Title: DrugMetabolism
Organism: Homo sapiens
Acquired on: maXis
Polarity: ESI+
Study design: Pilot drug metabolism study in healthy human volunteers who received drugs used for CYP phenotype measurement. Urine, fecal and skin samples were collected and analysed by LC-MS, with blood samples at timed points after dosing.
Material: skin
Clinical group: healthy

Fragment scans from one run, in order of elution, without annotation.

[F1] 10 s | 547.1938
340.138 2
339.107 3
338.108 15
337.105 100
234.088 3
233.075 12

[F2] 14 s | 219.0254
219.024 100
216.056 3
209.047 10
200.045 13
195.013 6
191.983 3
191.041 6
181.025 5
177.007 11
166.976 3
165.030 3
159.045 4
159.007 2
144.021 3

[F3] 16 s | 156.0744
156.075 100
149.009 4
139.060 4
131.959 3
126.023 4
120.046 4
120.023 10
119.023 3
117.017 6
111.042 3
111.017 4
110.067 59
108.008 4
101.003 3

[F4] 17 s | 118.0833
118.083 100
100.026 11
78.010 9

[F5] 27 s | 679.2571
556.082 5
504.966 5
472.810 4
443.464 7
411.037 5
367.112 5
366.140 29
365.140 100
338.098 8
337.105 61
317.064 4
224.024 5
184.986 5
115.041 5

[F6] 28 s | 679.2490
617.049 4
531.043 4
495.539 6
495.114 5
460.027 5
448.004 4
366.139 30
365.884 4
365.135 100
363.269 4
338.106 7
337.103 44
306.934 4
269.091 5

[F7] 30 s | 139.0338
139.035 100
137.013 5
121.061 6
113.958 5
93.069 9
86.056 8

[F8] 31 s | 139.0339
139.034 100
129.030 5
121.043 14
111.084 4
97.056 4
93.018 6
84.059 6

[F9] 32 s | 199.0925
199.091 100
191.015 10
188.052 7
182.074 7
176.009 10
173.007 8
168.067 8
165.090 7
159.961 17
156.979 8
156.003 7
154.094 16
152.038 13
99.039 8

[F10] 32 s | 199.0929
199.092 100
193.005 5
191.099 5
191.024 13
182.086 5
160.038 6
154.090 5
154.035 6
152.086 6
146.975 5
139.031 5
137.057 6
126.053 5
113.056 5

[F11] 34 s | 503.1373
503.137 100
387.040 14
383.084 10
353.063 9
342.037 9
341.084 30
335.013 8
323.983 7
303.103 7
265.093 7
207.012 14
189.069 9
163.072 8
87.075 7

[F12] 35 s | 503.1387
503.142 100
484.776 8
400.130 12
365.986 8
341.082 23
337.107 11
325.092 9
290.061 8
283.044 10
261.010 8
232.876 8
228.982 8
178.022 10
159.113 8

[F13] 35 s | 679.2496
501.988 5
484.130 5
465.099 5
410.995 5
375.028 5
367.139 5
366.994 4
366.142 37
365.135 100
365.092 6
338.108 13
337.105 50
336.991 5
178.897 4

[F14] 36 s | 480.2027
436.029 9
427.135 9
419.780 7
337.106 30
283.076 9
272.072 8
270.136 8
253.990 7
222.041 7
167.089 15
166.083 100
149.055 7
120.098 15
120.080 26

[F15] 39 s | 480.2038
348.101 5
337.105 55
337.077 13
328.054 6
261.110 5
247.047 5
233.076 10
223.067 6
222.077 5
217.062 6
174.076 5
167.087 21
166.085 100
120.076 34

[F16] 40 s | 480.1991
466.053 9
464.188 6
421.129 6
386.013 6
373.911 6
363.018 7
340.067 7
337.105 62
310.957 6
167.081 12
166.085 100
150.064 10
121.080 6
120.079 38

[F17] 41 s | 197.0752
197.076 100
192.951 4
191.087 7
181.086 5
180.108 7
175.962 4
167.030 7
158.002 6
151.054 6
150.046 7
139.047 7
137.076 9
135.110 5
105.030 14

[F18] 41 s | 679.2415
645.154 5
502.923 5
499.961 5
492.577 4
474.089 5
471.897 4
411.213 5
367.146 8
366.141 24
365.137 100
355.292 4
339.114 6
338.105 19
337.106 51

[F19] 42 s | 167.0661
167.066 50
156.020 3
152.043 4
150.056 5
149.058 11
148.067 3
143.991 5
139.004 3
131.046 8
123.039 3
121.081 22
120.077 100
107.040 3
103.050 7

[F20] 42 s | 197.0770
197.079 100
173.985 5
171.987 6
167.063 7
162.998 5
156.956 7
154.927 6
150.082 6
150.053 5
121.096 7
119.092 14
116.969 9
98.057 6

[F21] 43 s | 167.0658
167.067 89
163.051 7
163.027 5
149.053 8
148.973 4
148.082 6
144.017 5
143.993 4
138.050 5
131.046 5
121.081 17
120.077 100
103.049 4
84.956 6

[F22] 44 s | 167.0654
167.067 100
163.034 4
154.043 5
151.036 3
145.014 4
144.958 3
139.041 4
138.954 4
120.079 14
105.029 5
100.024 5
84.955 5

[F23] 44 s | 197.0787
197.080 100
173.982 7
172.945 4
157.171 6
156.959 7
156.904 6
153.983 5
137.056 5
137.040 5
133.057 6
122.026 6
111.114 6
98.983 7
75.040 5

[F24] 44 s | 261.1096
261.109 100
215.086 4
203.036 8
201.053 5
200.982 5
192.997 5
191.016 6
188.068 4
185.085 6
183.062 4
180.106 5
165.053 10
134.040 5
126.058 4

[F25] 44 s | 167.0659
167.064 100
164.989 7
162.005 11
151.086 8
149.100 6
149.057 6
135.043 11
126.993 5
125.090 4
122.100 6
120.081 43
85.060 5
84.952 5
81.029 6

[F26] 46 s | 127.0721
127.073 100
125.035 7
120.981 5
109.059 9
99.076 4
99.041 4
85.061 24
85.021 18
84.958 7
84.048 4
83.043 41
81.063 13
81.026 5

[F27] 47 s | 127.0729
127.071 100
120.983 6
110.104 5
109.060 14
109.025 11
102.969 7
99.074 13
99.041 10
85.059 7
85.024 31
84.953 7
84.047 8
83.044 33
79.049 11

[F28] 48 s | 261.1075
251.075 88
242.138 82
238.902 74
231.957 76
225.151 74
206.150 100
197.056 94
180.997 68
171.978 74
164.983 85
139.070 85
135.068 74
107.082 71
98.980 91

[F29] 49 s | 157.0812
157.082 100
155.105 4
146.047 5
145.029 6
139.078 14
139.040 14
138.088 5
126.021 7
111.074 7
99.077 6
99.036 13
97.060 6
97.023 5
82.991 9

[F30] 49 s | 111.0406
111.040 100
105.013 13

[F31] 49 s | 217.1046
217.104 100
215.022 8
204.058 10
201.072 6
197.011 14
196.049 7
187.103 6
185.046 7
170.088 7
163.976 7
145.043 6
124.051 6
95.046 5
81.027 8

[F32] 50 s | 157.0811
157.081 100
146.961 12
146.053 6
145.029 6
138.972 7
136.011 8
133.044 7
120.006 6
115.070 6
113.053 6
112.025 6
103.941 4
99.041 7
97.013 7

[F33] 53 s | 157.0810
157.082 100
146.058 8
141.055 8
137.018 7
125.939 7
125.000 6
124.042 10
121.028 7
119.033 8
106.989 12
91.047 6
82.011 7

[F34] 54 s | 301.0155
264.016 4
248.076 4
223.056 33
222.064 6
221.058 100
215.052 4
204.028 10
190.961 4
186.091 29
185.084 5
167.056 4
158.078 3
157.080 14
132.956 3

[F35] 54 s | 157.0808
157.082 100
141.096 5
141.054 10
139.071 11
139.004 6
137.022 8
129.066 5
120.029 5
113.049 5
111.079 4

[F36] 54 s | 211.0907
211.092 25
207.019 5
200.002 5
192.065 5
179.142 5
174.967 4
166.034 7
154.057 4
150.063 17
149.057 100
144.943 4
144.043 4
106.037 5
105.029 26

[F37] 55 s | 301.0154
301.017 10
299.127 4
266.941 3
256.073 3
223.053 15
222.061 20
221.057 100
219.043 3
204.028 3
199.015 2
186.088 28
185.071 3
153.050 3
145.080 6

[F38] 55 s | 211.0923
201.072 7
193.119 10
168.998 11
163.092 10
150.058 7
149.056 100
149.015 7
148.980 12
134.953 8
134.080 6
127.071 7
126.996 7
106.036 13
105.031 18

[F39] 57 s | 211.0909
211.093 35
207.044 3
195.116 3
181.030 6
175.151 5
169.009 4
165.157 4
150.052 3
149.057 100
143.069 6
135.113 4
123.075 4
123.043 4
105.031 42

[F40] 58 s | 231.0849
231.086 100
215.027 43
191.051 75
189.048 32
188.115 82
187.969 36
186.108 33
158.014 53
148.034 58
144.979 29
144.079 40
125.060 31
114.099 29
105.031 86

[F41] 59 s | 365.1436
363.182 21
289.014 18
273.065 27
272.095 21
247.044 18
245.045 30
243.090 24
234.072 23
233.079 100
203.053 19
201.040 26
157.084 20
124.057 25
106.034 25

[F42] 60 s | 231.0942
223.046 30
221.062 87
215.026 26
212.171 22
209.064 30
207.029 21
197.007 35
196.010 30
189.091 24
188.118 100
155.067 22
149.052 35
134.009 23
95.057 28

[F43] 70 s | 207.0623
207.063 100
195.045 7
176.092 5
176.047 7
168.059 7
161.048 9
160.105 7
159.119 7
155.957 6
153.092 5
149.097 7
145.927 6
141.031 8
105.030 5

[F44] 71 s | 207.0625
207.062 100
197.011 13
196.020 9
191.133 9
191.112 4
186.003 5
180.002 9
179.018 6
178.055 7
165.065 12
162.020 5
161.038 6
143.104 9

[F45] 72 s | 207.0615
207.062 100
205.067 6
202.959 5
195.060 11
187.852 5
183.924 9
180.068 7
178.033 6
172.071 11
163.063 6
162.089 5
159.048 5
141.977 5
106.029 13

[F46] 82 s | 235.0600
235.058 100
233.078 31
226.990 7
226.016 7
224.060 8
217.193 8
211.944 7
192.976 8
176.975 7
168.903 8
165.052 13
134.084 8
113.959 8
106.031 8

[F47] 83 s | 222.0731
206.120 40
204.060 73
191.001 48
187.092 90
186.090 100
185.082 79
172.032 39
169.056 36
158.068 27
137.068 46
136.893 36
107.055 57
105.030 36
95.074 28

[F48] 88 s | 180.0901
180.090 53
171.082 100
162.080 14
161.055 6
159.076 8
159.054 8
159.034 7
154.178 12
147.027 8
144.059 7
111.856 13
107.081 7
97.064 7
87.040 6

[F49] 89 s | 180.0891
180.089 100
171.082 87
168.092 6
168.062 5
162.077 19
161.068 6
152.032 5
144.110 6
144.059 12
143.105 12
135.054 8
125.095 11
117.943 5
107.049 8

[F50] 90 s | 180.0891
180.089 100
173.047 5
171.084 78
170.072 6
164.070 3
162.079 6
159.083 5
152.082 4
145.068 3
145.013 3
143.105 10
126.048 5
123.040 3
118.042 3

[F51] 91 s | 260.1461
241.105 5
217.077 6
215.030 4
198.111 4
188.981 6
181.090 7
180.089 100
179.174 5
176.990 5
172.085 7
171.086 33
168.072 5
162.079 7
143.103 20

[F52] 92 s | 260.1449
236.030 2
235.081 2
218.998 3
217.072 7
199.076 5
182.986 2
180.090 100
171.083 27
162.077 2
153.196 2
143.105 11
132.103 6
126.099 3
125.091 6

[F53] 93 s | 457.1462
457.148 24
325.906 6
316.049 19
315.078 10
315.044 100
313.079 7
313.055 6
298.050 9
297.099 8
297.039 60
295.111 7
295.050 6
267.050 7
199.063 7

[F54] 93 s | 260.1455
235.087 2
217.074 10
215.040 2
181.092 4
180.089 100
171.120 2
171.084 31
143.105 10
125.094 9
123.074 3
84.051 2

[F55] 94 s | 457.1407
412.041 6
397.180 9
359.961 6
321.238 6
316.054 12
315.123 6
315.048 100
313.057 6
297.092 6
297.037 51
295.050 12
278.059 6
230.110 6
183.076 10

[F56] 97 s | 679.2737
618.092 5
520.132 4
519.022 5
517.095 4
508.531 3
488.961 3
366.135 25
365.135 100
338.106 13
337.104 60
308.929 3
299.092 3
209.080 4
195.060 3

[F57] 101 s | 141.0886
141.086 56
127.043 5
125.025 6
123.090 7
119.941 4
118.041 6
113.959 4
109.038 6
98.065 5
97.061 100
96.050 6
95.046 6
85.061 4
81.067 5

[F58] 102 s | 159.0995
159.096 12
153.953 3
147.049 5
141.089 100
135.969 5
135.045 5
128.945 10
123.076 12
121.025 6
101.014 5
97.061 13
97.042 4
95.081 5
79.048 5

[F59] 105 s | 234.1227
223.035 15
211.936 14
210.054 20
206.066 18
205.062 20
199.100 18
197.114 14
193.088 18
190.130 100
189.207 13
169.063 18
167.034 12
166.053 23
131.030 12

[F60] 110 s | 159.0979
159.099 5
152.990 3
146.958 3
142.092 2
141.088 100
136.049 3
123.078 4
113.092 18
106.987 3
101.056 2
99.075 10
97.060 14
85.025 2

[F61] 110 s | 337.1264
298.837 4
273.030 4
256.085 7
256.038 5
233.074 4
227.000 4
197.053 4
183.096 9
182.081 12
181.082 100
179.071 6
178.070 5
136.059 4
132.956 4

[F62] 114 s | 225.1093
225.108 100
194.062 10
194.042 13
192.062 9
189.062 8
183.064 6
171.115 8
171.070 8
168.101 8
167.102 8
151.024 7
141.956 8
127.113 9
109.061 7

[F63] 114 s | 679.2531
624.032 6
576.806 4
534.978 5
495.112 6
428.102 4
425.015 4
420.069 6
366.140 27
365.136 100
363.183 4
363.132 4
338.104 13
337.105 82
185.074 6

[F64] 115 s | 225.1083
225.110 100
213.971 8
211.074 5
208.080 6
192.062 9
191.170 5
183.100 7
179.070 6
166.051 7
165.095 6
131.083 5
100.025 5
99.041 5
98.067 5

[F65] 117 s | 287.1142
287.114 100
279.104 8
269.101 9
251.105 10
234.051 8
226.096 6
221.076 6
184.000 6
182.050 8
181.088 6
144.102 10
131.969 6
105.029 15
83.033 7

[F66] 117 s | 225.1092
225.109 100
210.991 5
207.127 12
201.872 7
172.940 5
168.107 9
165.094 7
157.972 6
146.993 7
145.064 8
119.082 8
115.037 6
100.108 8
97.062 8

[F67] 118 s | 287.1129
287.112 100
285.116 8
285.059 10
265.045 7
247.044 6
241.075 6
231.007 5
226.092 6
198.072 5
191.022 6
178.987 5
154.066 6
143.106 5
99.043 7

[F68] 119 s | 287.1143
287.117 100
267.154 10
250.951 11
248.085 10
227.058 9
224.099 13
219.114 9
215.074 11
211.127 11
199.963 10
185.049 9
181.089 8
162.130 9
85.104 8

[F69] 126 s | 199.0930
199.093 100
183.100 15
182.095 3
181.087 25
163.069 4
153.957 4
138.076 4
138.044 3
137.096 6
135.071 4
113.093 3
109.093 4
99.038 6
84.062 5

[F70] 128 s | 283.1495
283.153 100
281.135 6
275.082 7
257.070 12
253.078 7
251.101 7
239.116 6
223.096 6
215.058 6
193.042 12
186.135 6
183.102 9
164.066 5
105.027 9

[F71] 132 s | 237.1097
237.109 100
219.060 7
207.135 7
202.088 7
201.123 8
194.035 7
192.062 9
189.030 8
172.064 13
167.046 10
163.075 27
151.078 9
148.049 8
135.112 8

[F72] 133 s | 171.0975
171.096 100
169.061 5
161.064 6
155.045 6
153.088 8
148.052 5
147.039 10
137.056 5
125.043 5
113.056 5
112.010 6
110.067 6
107.086 4
105.025 4

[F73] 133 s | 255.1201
255.121 100
253.062 7
237.114 11
233.060 8
223.022 10
213.056 8
204.053 9
201.105 8
195.060 9
185.087 7
151.030 6
141.159 6
109.063 6
87.038 7

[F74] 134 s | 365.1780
365.177 100
363.164 5
348.170 2
347.195 5
347.164 29
297.048 3
297.004 2
294.088 3
292.103 2
291.089 2
204.106 2
185.080 10
183.111 2
148.079 2

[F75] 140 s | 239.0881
239.088 100
230.997 3
229.099 4
221.128 3
205.122 3
203.073 3
192.088 3
181.074 4
179.071 3
163.070 5
153.044 3
151.107 3
142.977 4
133.094 4

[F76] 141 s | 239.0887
239.087 100
223.136 24
220.040 14
187.090 20
182.056 21
181.090 20
174.982 14
163.075 41
158.047 17
139.072 14
125.057 20
124.035 18
111.073 21
105.029 21

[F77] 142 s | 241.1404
241.141 100
223.144 3
223.115 3
207.133 5
207.101 3
205.092 4
197.130 5
177.094 3
163.076 3
131.024 3
126.051 25
122.056 4
101.058 3
83.017 3

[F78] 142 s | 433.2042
433.205 100
377.158 4
304.091 24
303.087 69
272.084 5
251.129 7
233.078 13
227.088 4
223.093 6
203.141 27
151.037 14
149.056 4
129.097 4
123.043 5

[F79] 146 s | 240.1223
240.123 100
223.133 10
223.092 10
221.113 8
217.073 6
205.125 7
171.128 7
163.071 28
149.093 12
141.083 8
126.052 13
125.061 6
105.032 12
99.041 6

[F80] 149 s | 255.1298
253.139 10
244.080 14
219.104 9
213.051 9
209.899 10
196.099 24
195.099 100
189.037 9
173.148 12
165.050 12
153.091 9
127.075 13
97.064 9
95.047 11

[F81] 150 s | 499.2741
499.272 59
497.252 100
497.170 14
479.239 16
338.109 19
295.116 17
283.156 21
281.136 14
271.098 45
239.121 15
155.066 15
151.038 14
137.057 59
99.040 15

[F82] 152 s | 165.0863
165.087 100
137.086 4
136.952 5
134.990 6
125.083 6
107.040 10
106.033 7
84.954 11

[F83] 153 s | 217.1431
217.142 100
201.115 11
201.092 11
194.070 9
193.062 7
189.086 22
184.054 7
182.048 7
181.055 9
179.094 7
150.965 6
125.101 15
124.081 7
105.032 33

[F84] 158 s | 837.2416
288.019 3
287.017 34
286.023 15
285.020 100
267.121 4
249.111 8
157.012 2
156.009 15

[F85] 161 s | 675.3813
673.358 100
455.144 14
445.139 17
365.135 73
351.179 25
351.140 13
337.104 21
317.112 15
255.121 15
177.111 29
133.083 26
105.066 13
89.056 30
87.039 15

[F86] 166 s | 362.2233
362.223 21
360.177 18
271.129 14
185.106 17
177.107 64
167.072 15
163.072 29
155.095 27
146.090 35
133.083 100
111.070 28
102.059 21
89.056 45
80.049 29

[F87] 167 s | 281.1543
268.093 35
221.079 7
187.113 55
185.044 12
173.102 6
161.095 21
158.993 6
147.078 49
145.060 15
133.060 73
108.049 8
107.045 100
99.041 8
81.067 7

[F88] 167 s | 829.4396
829.439 100
827.475 4
826.709 4
826.127 5
825.297 6
821.316 6
723.659 4
705.218 4
502.233 4
501.208 6
455.242 4
445.184 4
351.174 6
317.179 5

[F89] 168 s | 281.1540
279.117 11
268.097 14
263.157 11
263.128 21
261.049 14
247.129 11
187.111 30
183.105 11
147.077 23
133.062 76
125.057 12
108.050 11
107.046 100
99.040 16

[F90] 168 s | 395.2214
393.188 100
377.169 11
305.161 9
263.081 13
226.071 11
211.093 76
210.113 27
177.110 17
166.087 33
146.087 9
144.073 23
143.106 10
133.083 17
89.055 16

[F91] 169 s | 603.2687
433.176 6
417.170 4
416.168 22
415.164 100
263.079 14
245.069 11
227.059 6
